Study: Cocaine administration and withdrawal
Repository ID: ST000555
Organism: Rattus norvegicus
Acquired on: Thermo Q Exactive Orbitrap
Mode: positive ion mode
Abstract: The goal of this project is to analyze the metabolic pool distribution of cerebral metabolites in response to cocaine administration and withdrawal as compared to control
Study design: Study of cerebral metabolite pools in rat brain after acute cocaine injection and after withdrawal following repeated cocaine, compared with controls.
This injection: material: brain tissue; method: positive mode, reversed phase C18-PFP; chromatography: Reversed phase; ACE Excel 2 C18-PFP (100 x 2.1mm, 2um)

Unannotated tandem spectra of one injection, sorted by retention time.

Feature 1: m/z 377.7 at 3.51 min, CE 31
134.2 (661), 135.2 (612), 136.2 (318), 152.2 (232), 197.1 (211), 213.4 (177), 238.2 (191), 242.0 (171), 243.1 (558), 257.2 (159), 267.4 (260), 268.4 (344), 269.4 (450), 289.9 (196), 312.3 (364), 315.2 (277), 319.1 (161), 331.0 (325), 332.1 (248), 333.1 (967), 334.2 (556), 335.1 (315), 349.3 (306), 351.3 (179), 359.2 (648), 360.3 (999), 361.1 (365), 363.2 (162)

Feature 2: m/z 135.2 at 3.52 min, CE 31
89.1 (999), 107.2 (53), 135.1 (115)

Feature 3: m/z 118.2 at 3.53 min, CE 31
72.1 (999)

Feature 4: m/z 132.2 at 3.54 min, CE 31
86.2 (999)

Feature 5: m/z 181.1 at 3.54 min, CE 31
132.3 (40), 133.2 (594), 134.1 (999), 135.1 (227), 149.0 (131)

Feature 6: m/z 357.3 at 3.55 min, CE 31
340.1 (867), 340.8 (59), 348.6 (999)

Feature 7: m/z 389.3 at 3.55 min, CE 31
312.3 (128), 313.2 (999), 314.2 (213), 324.4 (66), 325.2 (472), 326.2 (131), 342.4 (49), 343.2 (160), 344.2 (43), 370.4 (116), 371.3 (768), 372.3 (267)

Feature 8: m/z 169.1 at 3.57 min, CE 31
137.0 (57), 141.2 (82), 150.1 (981), 151.1 (999)

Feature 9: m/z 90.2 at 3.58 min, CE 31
58.1 (49), 60.5 (66), 61.4 (258), 62.1 (499), 72.1 (999), 73.0 (56)

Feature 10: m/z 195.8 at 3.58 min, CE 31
163.9 (999), 177.1 (77), 178.0 (79)

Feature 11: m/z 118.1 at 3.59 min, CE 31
72.1 (999)

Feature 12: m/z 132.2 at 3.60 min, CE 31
86.1 (999)

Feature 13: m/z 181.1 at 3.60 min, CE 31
133.1 (611), 134.1 (999), 135.1 (215), 149.0 (248), 163.0 (57)

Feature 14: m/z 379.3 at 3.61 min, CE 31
362.1 (859), 370.6 (999)

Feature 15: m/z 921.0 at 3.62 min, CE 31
500.3 (90), 785.7 (250), 823.2 (457), 823.9 (136), 847.0 (46), 853.2 (999), 881.7 (47), 890.5 (45), 891.2 (315)

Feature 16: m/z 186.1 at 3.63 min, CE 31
110.1 (752), 111.1 (88), 123.1 (166), 124.2 (40), 125.1 (69), 126.1 (95), 138.1 (51), 139.1 (162), 140.1 (84), 141.1 (76), 143.1 (62), 149.1 (79), 151.1 (117), 153.1 (83), 154.0 (81), 157.1 (206), 158.2 (104), 159.1 (42), 167.1 (999), 168.3 (466), 169.1 (743), 170.1 (77)

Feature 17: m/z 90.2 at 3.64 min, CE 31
57.2 (66), 58.1 (44), 61.4 (203), 62.2 (403), 72.0 (999), 73.2 (70)

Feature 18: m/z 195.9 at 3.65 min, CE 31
163.9 (999), 177.1 (60), 178.0 (54)

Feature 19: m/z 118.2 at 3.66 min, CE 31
72.1 (999)

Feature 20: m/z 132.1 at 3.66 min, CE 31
86.1 (999)

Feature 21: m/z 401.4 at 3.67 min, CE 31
384.2 (882), 392.6 (999), 393.3 (61)

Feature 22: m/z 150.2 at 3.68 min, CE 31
104.1 (40), 107.1 (563), 121.0 (212), 122.1 (215), 123.1 (999), 130.3 (172), 131.1 (765), 132.1 (964), 133.1 (336), 150.2 (213)

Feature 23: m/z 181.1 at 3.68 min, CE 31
133.2 (601), 134.1 (999), 135.1 (215), 149.0 (288), 162.1 (47), 163.0 (51)

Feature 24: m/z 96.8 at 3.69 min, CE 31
55.1 (948), 67.2 (63), 69.1 (971), 79.1 (999)

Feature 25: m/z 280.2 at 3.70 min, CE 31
207.2 (51), 219.2 (56), 234.2 (999), 235.2 (169), 236.2 (63)

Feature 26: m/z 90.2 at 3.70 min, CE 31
61.3 (177), 62.0 (392), 72.0 (999)

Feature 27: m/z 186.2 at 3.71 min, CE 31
83.2 (59), 110.1 (769), 111.1 (179), 123.2 (150), 126.1 (59), 129.1 (49), 138.2 (54), 139.2 (170), 140.2 (165), 141.1 (265), 142.1 (269), 143.1 (163), 149.2 (89), 150.3 (49), 151.2 (113), 153.0 (78), 153.9 (99), 156.5 (46), 157.2 (165), 158.1 (98), 167.0 (999), 168.2 (475), 169.0 (892), 170.1 (88)

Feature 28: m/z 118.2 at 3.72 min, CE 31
72.1 (999)

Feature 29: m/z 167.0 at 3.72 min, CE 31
107.1 (97), 109.1 (48), 120.1 (999), 121.1 (277), 123.1 (117), 125.1 (74), 134.9 (774), 138.1 (220), 139.2 (200), 148.0 (135), 149.1 (971), 150.1 (725)

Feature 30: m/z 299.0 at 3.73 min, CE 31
150.1 (999)

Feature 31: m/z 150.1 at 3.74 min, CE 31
122.2 (179), 123.2 (58), 130.1 (143), 131.1 (901), 132.1 (999), 133.2 (93), 150.2 (159)

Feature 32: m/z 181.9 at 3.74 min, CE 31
133.1 (450), 134.2 (999), 135.1 (370), 149.0 (62), 163.1 (41)

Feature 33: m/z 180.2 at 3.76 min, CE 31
121.1 (41), 133.2 (215), 134.1 (249), 135.1 (56), 161.1 (220), 163.1 (999)

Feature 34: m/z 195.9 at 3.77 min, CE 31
163.4 (180), 164.0 (999), 177.1 (111), 178.1 (103), 179.1 (92)

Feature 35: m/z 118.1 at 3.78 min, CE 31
72.1 (999)

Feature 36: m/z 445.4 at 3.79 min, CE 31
229.6 (42), 251.6 (75), 273.8 (66), 295.5 (54), 428.3 (999), 436.7 (460)

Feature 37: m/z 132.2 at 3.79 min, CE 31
86.1 (999)

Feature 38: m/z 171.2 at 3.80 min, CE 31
72.1 (103), 89.1 (999)

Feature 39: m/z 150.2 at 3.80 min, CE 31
107.1 (57), 121.0 (214), 122.1 (241), 123.2 (862), 130.0 (131), 131.1 (765), 132.1 (999), 133.0 (305), 150.1 (177)

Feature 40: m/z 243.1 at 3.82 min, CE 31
172.1 (999), 173.1 (113), 198.1 (699), 199.3 (168), 200.1 (750), 201.1 (82), 216.1 (163), 226.0 (255), 243.1 (145)

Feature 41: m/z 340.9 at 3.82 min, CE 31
156.1 (42), 171.1 (999), 310.2 (120)

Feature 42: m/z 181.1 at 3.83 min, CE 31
133.1 (649), 134.1 (999), 135.1 (211), 149.0 (231), 162.0 (43), 163.1 (58)

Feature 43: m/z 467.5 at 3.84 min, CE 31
229.7 (62), 251.7 (106), 273.7 (104), 295.7 (71), 317.7 (48), 414.8 (70), 436.8 (66), 450.3 (999), 458.7 (494)

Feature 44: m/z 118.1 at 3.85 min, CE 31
72.2 (999)

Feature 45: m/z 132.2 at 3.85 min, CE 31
86.1 (999)

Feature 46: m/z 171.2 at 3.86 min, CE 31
72.1 (118), 89.1 (999), 152.1 (65), 153.2 (59)

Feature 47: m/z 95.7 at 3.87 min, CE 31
60.9 (51), 63.3 (47), 67.2 (999), 68.4 (62), 69.3 (69)

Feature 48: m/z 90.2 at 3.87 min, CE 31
59.1 (42), 60.6 (85), 61.4 (224), 62.0 (527), 72.1 (999), 73.0 (59)

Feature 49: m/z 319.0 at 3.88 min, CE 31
135.1 (72), 151.1 (69), 167.2 (205), 177.3 (93), 187.5 (85), 188.3 (200), 195.1 (87), 199.1 (73), 219.3 (68), 254.0 (166), 257.4 (71), 258.2 (92), 259.3 (81), 261.0 (144), 263.1 (114), 272.2 (630), 273.3 (211), 274.2 (104), 275.3 (128), 277.3 (108), 285.8 (126), 287.8 (225), 290.1 (177), 292.1 (77), 299.2 (128), 300.2 (999), 301.2 (783), 302.1 (151)

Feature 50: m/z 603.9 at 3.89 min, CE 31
272.3 (43), 301.0 (338), 302.1 (999), 303.1 (477)

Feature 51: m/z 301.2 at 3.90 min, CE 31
133.2 (656), 134.1 (999), 271.2 (112)
